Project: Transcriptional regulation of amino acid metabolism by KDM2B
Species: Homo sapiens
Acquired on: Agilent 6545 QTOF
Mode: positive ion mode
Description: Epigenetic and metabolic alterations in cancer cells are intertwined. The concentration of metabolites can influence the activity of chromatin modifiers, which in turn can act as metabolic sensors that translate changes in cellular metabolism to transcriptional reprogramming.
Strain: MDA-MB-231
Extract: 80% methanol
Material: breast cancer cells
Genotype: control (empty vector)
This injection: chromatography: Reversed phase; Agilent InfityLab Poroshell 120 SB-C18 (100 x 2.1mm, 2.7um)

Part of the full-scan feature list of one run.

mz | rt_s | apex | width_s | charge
189.134 | 73 | 1.4e6 | 3 | -
378.924 | 73 | 1.2e6 | 3 | -
106.050 | 73 | 1.2e6 | 4 | -
376.928 | 73 | 1.1e6 | 4 | -
451.878 | 73 | 9.6e5 | 3 | -
368.957 | 73 | 8.9e5 | 3 | -
229.979 | 73 | 8.2e5 | 5 | -
393.920 | 73 | 8.2e5 | 3 | -
509.837 | 73 | 8.0e5 | 3 | -
178.008 | 73 | 6.8e5 | 3 | -
246.180 | 73 | 6.0e5 | 3 | -
569.840 | 73 | 4.6e5 | 3 | -
382.057 | 73 | 4.4e5 | 3 | -
341.946 | 73 | 4.3e5 | 5 | -
428.913 | 73 | 3.7e5 | 3 | -
238.044 | 73 | 3.3e5 | 9 | -
235.967 | 73 | 2.7e5 | 3 | -
336.940 | 73 | 1.9e5 | 5 | -
296.065 | 74 | 1.3e6 | 6 | -
283.988 | 74 | 1.2e6 | 4 | -
218.186 | 74 | 1.2e6 | 4 | -
511.883 | 74 | 9.8e5 | 5 | -
284.888 | 74 | 9.1e5 | 7 | -
399.144 | 74 | 8.6e5 | 4 | -
360.074 | 74 | 6.2e5 | 3 | -
349.121 | 74 | 6.0e5 | 3 | -
407.896 | 74 | 5.7e5 | 5 | -
383.971 | 74 | 5.6e5 | 3 | -
375.089 | 74 | 5.5e5 | 4 | -
438.928 | 74 | 4.9e5 | 6 | -
378.068 | 74 | 4.8e5 | 5 | -
480.033 | 74 | 4.1e5 | 3 | -
502.015 | 74 | 4.1e5 | 3 | -
465.855 | 74 | 3.5e5 | 3 | -
297.967 | 74 | 3.5e5 | 4 | -
517.031 | 74 | 3.3e5 | 3 | -
397.072 | 74 | 3.3e5 | 3 | -
355.946 | 74 | 3.1e5 | 3 | -
326.972 | 74 | 3.0e5 | 3 | -
413.904 | 74 | 2.7e5 | 3 | -
440.925 | 74 | 2.7e5 | 6 | -
591.822 | 74 | 2.1e5 | 5 | -
371.103 | 74 | 1.7e5 | 5 | -
361.058 | 74 | 1.6e6 | 4 | -
205.068 | 74 | 1.4e6 | 5 | -
380.969 | 74 | 1.3e6 | 6 | -
372.087 | 74 | 1.3e6 | 5 | -
327.956 | 74 | 1.3e6 | 5 | -
481.017 | 74 | 1.1e6 | 3 | -
502.999 | 74 | 1.1e6 | 5 | -
573.882 | 74 | 1.0e6 | 4 | -
349.938 | 74 | 8.7e5 | 5 | -
524.981 | 74 | 7.4e5 | 3 | -
408.975 | 74 | 7.4e5 | 3 | -
386.993 | 74 | 6.4e5 | 3 | -
400.050 | 74 | 6.1e5 | 5 | -
430.958 | 74 | 5.7e5 | 3 | -
622.957 | 74 | 5.7e5 | 3 | -
353.107 | 74 | 5.7e5 | 3 | -
600.976 | 74 | 5.5e5 | 3 | -
252.107 | 74 | 5.2e5 | 5 | -
495.047 | 74 | 5.1e5 | 3 | -
108.011 | 74 | 4.8e5 | 6 | -
440.823 | 74 | 4.7e5 | 5 | -
469.897 | 74 | 4.5e5 | 6 | -
742.917 | 74 | 4.3e5 | 3 | -
498.782 | 74 | 3.8e5 | 5 | -
322.110 | 74 | 3.6e5 | 3 | -
720.934 | 74 | 3.5e5 | 3 | -
377.032 | 74 | 3.2e5 | 4 | -
514.028 | 74 | 3.2e5 | 4 | -
527.855 | 74 | 3.2e5 | 4 | -
698.953 | 74 | 2.9e5 | 3 | -
436.069 | 74 | 2.8e5 | 3 | -
513.879 | 74 | 2.6e5 | 3 | -
492.044 | 74 | 2.5e5 | 3 | -
567.873 | 74 | 2.5e5 | 4 | -
473.067 | 74 | 2.4e5 | 3 | -
631.839 | 74 | 2.4e5 | 5 | -
633.986 | 74 | 2.2e5 | 3 | -
498.026 | 74 | 2.1e5 | 3 | -
396.943 | 74 | 2.0e5 | 4 | -
496.991 | 74 | 1.9e5 | 3 | -
109.028 | 74 | 1.8e5 | 4 | -
174.895 | 74 | 1.8e5 | 6 | -
283.018 | 74 | 1.7e5 | 5 | -
113.000 | 75 | 1.4e6 | 5 | -
551.899 | 75 | 1.3e6 | 4 | -
254.149 | 75 | 1.2e6 | 3 | -
529.918 | 75 | 1.2e6 | 3 | -
87.044 | 75 | 1.1e6 | 4 | -
305.974 | 75 | 1.1e6 | 4 | -
331.111 | 75 | 1.1e6 | 6 | -
338.902 | 75 | 1.0e6 | 3 | -
86.060 | 75 | 9.8e5 | 4 | -
100.989 | 75 | 9.7e5 | 4 | -
317.094 | 75 | 9.7e5 | 3 | -
437.053 | 75 | 9.5e5 | 3 | -
480.842 | 75 | 8.8e5 | 5 | -
459.035 | 75 | 8.6e5 | 4 | -
507.936 | 75 | 8.6e5 | 3 | -
445.972 | 75 | 8.2e5 | 3 | -
442.970 | 75 | 7.8e5 | 5 | -
301.029 | 75 | 7.7e5 | 5 | -
502.824 | 75 | 7.3e5 | 4 | -
404.847 | 75 | 7.1e5 | 6 | -
139.086 | 75 | 6.9e5 | 4 | -
557.013 | 75 | 6.8e5 | 3 | -
420.988 | 75 | 6.7e5 | 4 | -
458.860 | 75 | 6.1e5 | 3 | -
485.955 | 75 | 6.0e5 | 3 | -
622.783 | 75 | 5.7e5 | 4 | -
423.990 | 75 | 5.6e5 | 3 | -
578.994 | 75 | 5.5e5 | 3 | -
97.029 | 75 | 5.5e5 | 4 | -
649.877 | 75 | 5.3e5 | 3 | -
627.893 | 75 | 4.7e5 | 3 | -
693.838 | 75 | 4.4e5 | 4 | -
216.063 | 75 | 4.4e5 | 4 | -
179.063 | 75 | 4.3e5 | 5 | -
316.111 | 75 | 4.2e5 | 3 | -
176.103 | 75 | 4.0e5 | 3 | -
279.047 | 75 | 3.3e5 | 3 | -
521.967 | 75 | 2.9e5 | 3 | -
470.064 | 75 | 2.9e5 | 4 | -
565.931 | 75 | 2.6e5 | 3 | -
134.981 | 75 | 2.6e5 | 5 | -
360.883 | 76 | 1.4e6 | 5 | -
85.029 | 76 | 1.2e6 | 7 | -
166.053 | 76 | 4.5e5 | 5 | -
187.000 | 76 | 4.4e5 | 5 | -
545.892 | 76 | 2.4e5 | 3 | -
562.928 | 76 | 2.2e5 | 3 | -
183.086 | 76 | 2.1e5 | 4 | -
540.947 | 76 | 2.1e5 | 3 | -
245.135 | 76 | 1.4e6 | 3 | -
136.048 | 76 | 1.1e6 | 5 | -
173.164 | 76 | 9.9e5 | 3 | -
103.039 | 76 | 5.2e5 | 17 | -
671.858 | 76 | 4.9e5 | 4 | -
187.126 | 76 | 4.3e5 | 11 | -
271.053 | 76 | 3.9e5 | 5 | -
578.819 | 76 | 2.1e5 | 3 | -
168.032 | 76 | 2.0e5 | 3 | -
560.782 | 76 | 2.0e5 | 5 | -
706.064 | 76 | 2.0e5 | 5 | -
317.254 | 76 | 1.7e5 | 4 | -
180.086 | 77 | 1.6e6 | 9 | -
282.118 | 77 | 1.3e6 | 5 | 1
404.025 | 77 | 8.0e5 | 7 | -
229.129 | 77 | 7.9e5 | 3 | -
208.981 | 77 | 6.6e5 | 3 | -
750.027 | 77 | 4.4e5 | 4 | -
389.179 | 77 | 4.0e5 | 3 | -
172.152 | 77 | 2.8e5 | 9 | -
384.966 | 77 | 2.6e5 | 9 | -
111.055 | 77 | 2.5e5 | 3 | -
913.949 | 77 | 2.3e5 | 7 | -
474.035 | 77 | 2.2e5 | 6 | -
276.985 | 77 | 2.1e5 | 5 | -
489.113 | 77 | 1.9e5 | 5 | -
233.062 | 77 | 1.7e5 | 7 | -
115.037 | 78 | 1.4e6 | 4 | -
426.007 | 78 | 8.8e5 | 5 | -
181.033 | 78 | 5.4e5 | 5 | -
315.142 | 78 | 4.6e5 | 4 | -
257.074 | 78 | 4.3e5 | 6 | -
412.035 | 78 | 2.3e5 | 3 | -
496.739 | 78 | 2.1e5 | 3 | -
218.113 | 78 | 2.1e5 | 5 | -
341.003 | 78 | 2.0e5 | 10 | -
196.865 | 78 | 1.1e6 | 6 | -
205.081 | 78 | 9.6e5 | 3 | -
235.092 | 78 | 9.0e5 | 5 | -
163.060 | 78 | 6.2e5 | 13 | -
292.102 | 78 | 5.1e5 | 8 | -
362.984 | 78 | 4.8e5 | 9 | -
285.069 | 78 | 4.7e5 | 8 | -
365.105 | 78 | 4.4e5 | 7 | -
452.054 | 78 | 4.0e5 | 5 | -
260.052 | 78 | 2.9e5 | 5 | -
262.103 | 78 | 2.3e5 | 3 | -
1054.339 | 78 | 2.0e5 | 5 | -
441.297 | 78 | 1.8e5 | 6 | -
432.740 | 78 | 1.8e5 | 8 | -
354.779 | 78 | 1.6e5 | 4 | -
354.077 | 79 | 7.4e5 | 6 | -
337.160 | 79 | 6.5e5 | 5 | -
447.989 | 79 | 5.3e5 | 4 | -
222.097 | 79 | 5.2e5 | 7 | -
227.063 | 79 | 4.4e5 | 3 | -
338.805 | 79 | 3.9e5 | 3 | -
396.763 | 79 | 2.9e5 | 3 | -
315.969 | 79 | 2.9e5 | 3 | -
562.410 | 79 | 2.4e5 | 2 | -
534.377 | 79 | 2.0e5 | 5 | -
253.969 | 79 | 1.8e5 | 4 | -
794.995 | 79 | 1.6e5 | 5 | -
185.041 | 80 | 1.4e6 | 5 | -
280.970 | 80 | 2.9e5 | 3 | -
275.951 | 80 | 2.5e5 | 4 | -
302.037 | 80 | 2.5e5 | 5 | -
700.718 | 80 | 2.0e5 | 4 | -
144.065 | 80 | 1.3e6 | 3 | -
223.012 | 80 | 7.7e5 | 3 | -
141.066 | 80 | 5.7e5 | 4 | -
167.031 | 80 | 4.4e5 | 6 | -
212.953 | 80 | 3.9e5 | 6 | -
228.021 | 80 | 3.0e5 | 3 | -
105.003 | 80 | 2.9e5 | 7 | -
217.993 | 80 | 2.8e5 | 4 | -
173.042 | 80 | 2.6e5 | 7 | -
178.071 | 80 | 2.6e5 | 7 | -
149.961 | 80 | 2.2e5 | 6 | -
342.970 | 80 | 2.2e5 | 3 | -
285.980 | 80 | 1.7e5 | 3 | -
348.083 | 80 | 1.7e5 | 4 | -
209.059 | 81 | 1.1e6 | 4 | -
216.922 | 81 | 1.1e6 | 5 | -
150.112 | 81 | 6.7e5 | 3 | -
611.024 | 81 | 5.7e5 | 5 | -
277.088 | 81 | 4.7e5 | 5 | -
119.019 | 81 | 4.6e5 | 5 | -
244.896 | 81 | 4.0e5 | 6 | -
196.073 | 81 | 3.6e5 | 5 | -
214.969 | 81 | 3.4e5 | 7 | -
98.060 | 81 | 3.1e5 | 8 | -
298.100 | 81 | 2.6e5 | 5 | -
406.949 | 81 | 2.1e5 | 5 | -
742.021 | 81 | 2.0e5 | 3 | -
266.849 | 81 | 1.8e5 | 3 | -
232.896 | 81 | 1.6e5 | 3 | -
163.976 | 82 | 6.7e5 | 5 | -
232.024 | 82 | 4.5e5 | 7 | -
241.079 | 82 | 4.1e5 | 5 | -
470.954 | 82 | 3.8e5 | 5 | -
242.063 | 82 | 3.5e5 | 7 | -
218.919 | 82 | 3.4e5 | 5 | -
171.005 | 82 | 3.1e5 | 3 | -
427.094 | 82 | 3.0e5 | 5 | -
633.007 | 82 | 2.7e5 | 7 | -
791.947 | 82 | 1.9e5 | 4 | -
851.949 | 82 | 1.8e5 | 5 | -
426.991 | 82 | 1.1e6 | 15 | -
263.087 | 82 | 1.0e6 | 5 | -
330.138 | 82 | 1.0e6 | 5 | -
731.992 | 82 | 9.0e5 | 5 | 1
134.027 | 82 | 8.1e5 | 3 | -
772.011 | 82 | 7.8e5 | 8 | 1
448.973 | 82 | 7.6e5 | 8 | -
793.992 | 82 | 6.1e5 | 8 | -
663.043 | 82 | 6.0e5 | 3 | -
668.026 | 82 | 5.9e5 | 3 | -
589.044 | 82 | 5.4e5 | 9 | -
641.060 | 82 | 4.5e5 | 3 | 2
226.951 | 82 | 4.4e5 | 5 | -
646.042 | 82 | 4.0e5 | 4 | -
351.068 | 82 | 3.8e5 | 5 | -
690.006 | 82 | 3.5e5 | 5 | -
652.554 | 82 | 3.4e5 | 3 | -
728.046 | 82 | 2.9e5 | 9 | -
789.950 | 82 | 2.5e5 | 6 | -
393.052 | 82 | 2.2e5 | 3 | -
696.012 | 82 | 1.7e5 | 4 | -
343.106 | 82 | 1.6e5 | 9 | -
625.115 | 83 | 8.8e5 | 6 | 1
406.131 | 83 | 8.2e5 | 3 | -
255.097 | 83 | 5.2e5 | 4 | -
189.073 | 83 | 4.5e5 | 3 | -
568.184 | 83 | 4.0e5 | 5 | 1
384.149 | 83 | 2.4e5 | 5 | -
527.157 | 83 | 2.3e5 | 4 | -
246.090 | 84 | 6.4e5 | 3 | -
591.960 | 84 | 4.8e5 | 3 | -
190.118 | 84 | 4.2e5 | 4 | -
562.027 | 84 | 3.9e5 | 3 | -
186.076 | 84 | 3.3e5 | 6 | -
649.942 | 84 | 2.5e5 | 8 | -
730.236 | 84 | 2.4e5 | 4 | -
584.089 | 84 | 2.1e5 | 13 | -
360.149 | 84 | 1.7e5 | 3 | -
111.044 | 84 | 1.7e5 | 4 | -
238.037 | 84 | 1.4e6 | 3 | 1
899.027 | 84 | 1.1e6 | 3 | 1
582.059 | 84 | 9.8e5 | 4 | 1
381.150 | 84 | 9.6e5 | 3 | -
344.066 | 84 | 8.5e5 | 3 | -
254.607 | 84 | 8.3e5 | 3 | -
569.977 | 84 | 8.3e5 | 5 | -
547.994 | 84 | 6.7e5 | 4 | 1
957.010 | 84 | 6.6e5 | 3 | 1
422.035 | 84 | 5.8e5 | 16 | -
674.524 | 84 | 4.5e5 | 3 | -
286.104 | 84 | 4.4e5 | 3 | -
200.175 | 84 | 4.0e5 | 6 | -
1057.099 | 84 | 3.7e5 | 3 | -
405.009 | 84 | 3.6e5 | 14 | -
264.137 | 84 | 3.6e5 | 3 | -
1035.118 | 84 | 3.5e5 | 2 | -
753.559 | 84 | 3.3e5 | 3 | -
921.007 | 84 | 3.2e5 | 3 | -
532.186 | 84 | 3.1e5 | 3 | -
549.970 | 84 | 3.1e5 | 3 | -
442.155 | 84 | 3.0e5 | 3 | -
978.995 | 84 | 2.9e5 | 3 | -
714.506 | 84 | 2.8e5 | 3 | -
154.097 | 84 | 2.6e5 | 3 | -
685.515 | 84 | 2.5e5 | 3 | -
459.172 | 84 | 2.4e5 | 3 | -
508.206 | 84 | 2.3e5 | 3 | -
320.108 | 84 | 2.3e5 | 3 | -
461.009 | 84 | 2.3e5 | 3 | -
545.959 | 84 | 2.0e5 | 6 | -
526.013 | 84 | 1.9e5 | 3 | -
287.045 | 84 | 1.8e5 | 3 | -
725.498 | 84 | 1.7e5 | 3 | -
379.127 | 84 | 1.6e5 | 4 | -
323.033 | 84 | 1.6e5 | 3 | -
134.081 | 85 | 1.2e6 | 3 | -
231.097 | 85 | 1.2e6 | 3 | -
176.091 | 85 | 1.2e6 | 3 | -
222.997 | 85 | 1.2e6 | 3 | -
577.965 | 85 | 9.9e5 | 3 | 1
210.043 | 85 | 7.9e5 | 5 | -
215.046 | 85 | 7.4e5 | 3 | -
935.030 | 85 | 7.1e5 | 3 | 1
290.134 | 85 | 7.0e5 | 3 | -
526.953 | 85 | 7.0e5 | 7 | 1
172.120 | 85 | 6.9e5 | 3 | 2
306.129 | 85 | 6.7e5 | 3 | -
871.056 | 85 | 6.7e5 | 3 | 1
382.134 | 85 | 6.6e5 | 3 | -
751.089 | 85 | 6.1e5 | 3 | -
244.129 | 85 | 6.0e5 | 3 | -
333.176 | 85 | 6.0e5 | 3 | -
259.092 | 85 | 5.6e5 | 3 | -
216.631 | 85 | 5.6e5 | 3 | -
314.083 | 85 | 4.9e5 | 4 | -
663.532 | 85 | 4.7e5 | 3 | -
345.051 | 85 | 4.7e5 | 3 | -
308.090 | 85 | 4.6e5 | 4 | -
164.091 | 85 | 4.4e5 | 18 | -
703.515 | 85 | 4.3e5 | 3 | -
773.070 | 85 | 4.3e5 | 3 | -
343.233 | 85 | 4.1e5 | 5 | -
236.149 | 85 | 3.8e5 | 3 | -
217.118 | 85 | 3.7e5 | 4 | -
363.186 | 85 | 3.5e5 | 3 | -
254.133 | 85 | 3.3e5 | 4 | -
357.249 | 85 | 3.1e5 | 4 | -
274.091 | 85 | 3.1e5 | 6 | -
301.051 | 85 | 3.0e5 | 3 | -
473.118 | 85 | 2.9e5 | 3 | -
110.060 | 85 | 2.7e5 | 18 | -
440.096 | 85 | 2.3e5 | 3 | -
237.053 | 85 | 2.1e5 | 3 | -
987.106 | 85 | 2.1e5 | 3 | -
307.113 | 85 | 1.9e5 | 3 | -
388.029 | 85 | 1.9e5 | 3 | -
244.979 | 85 | 1.8e5 | 3 | -
327.007 | 85 | 1.7e5 | 10 | -
249.108 | 86 | 1.3e6 | 5 | -
228.097 | 86 | 1.2e6 | 4 | -
199.032 | 86 | 1.1e6 | 4 | -
161.128 | 86 | 9.9e5 | 3 | -
177.050 | 86 | 9.8e5 | 3 | 1
893.046 | 86 | 4.6e5 | 3 | 1
268.610 | 86 | 4.3e5 | 4 | -
260.112 | 86 | 4.2e5 | 3 | -
319.018 | 86 | 4.1e5 | 3 | -
214.089 | 86 | 3.5e5 | 7 | -
671.529 | 86 | 2.6e5 | 5 | 2
915.024 | 86 | 1.9e5 | 3 | -
383.535 | 86 | 1.7e5 | 5 | -
525.028 | 86 | 1.6e5 | 3 | -
410.012 | 86 | 1.6e5 | 3 | -
348.140 | 86 | 9.1e5 | 3 | -
187.107 | 86 | 9.0e5 | 3 | -
744.080 | 86 | 8.8e5 | 4 | 1
372.544 | 86 | 5.8e5 | 4 | 2
606.022 | 86 | 5.8e5 | 3 | -
628.004 | 86 | 4.7e5 | 3 | -
250.085 | 86 | 4.6e5 | 3 | -
774.053 | 86 | 3.6e5 | 3 | -
752.070 | 86 | 3.5e5 | 3 | -
766.064 | 86 | 3.0e5 | 4 | -
304.149 | 86 | 2.3e5 | 3 | -
499.115 | 86 | 2.1e5 | 3 | -
484.116 | 86 | 1.7e5 | 3 | -
280.138 | 87 | 1.3e6 | 5 | 1
487.994 | 87 | 1.3e6 | 5 | 1
152.055 | 87 | 1.2e6 | 5 | -
172.984 | 87 | 9.5e5 | 4 | -
194.966 | 87 | 7.8e5 | 3 | -
342.068 | 87 | 7.0e5 | 4 | 1
313.013 | 87 | 4.7e5 | 3 | -
530.987 | 87 | 4.4e5 | 9 | 1
481.045 | 87 | 3.6e5 | 3 | -
361.170 | 87 | 2.4e5 | 3 | -
234.953 | 87 | 2.4e5 | 4 | -
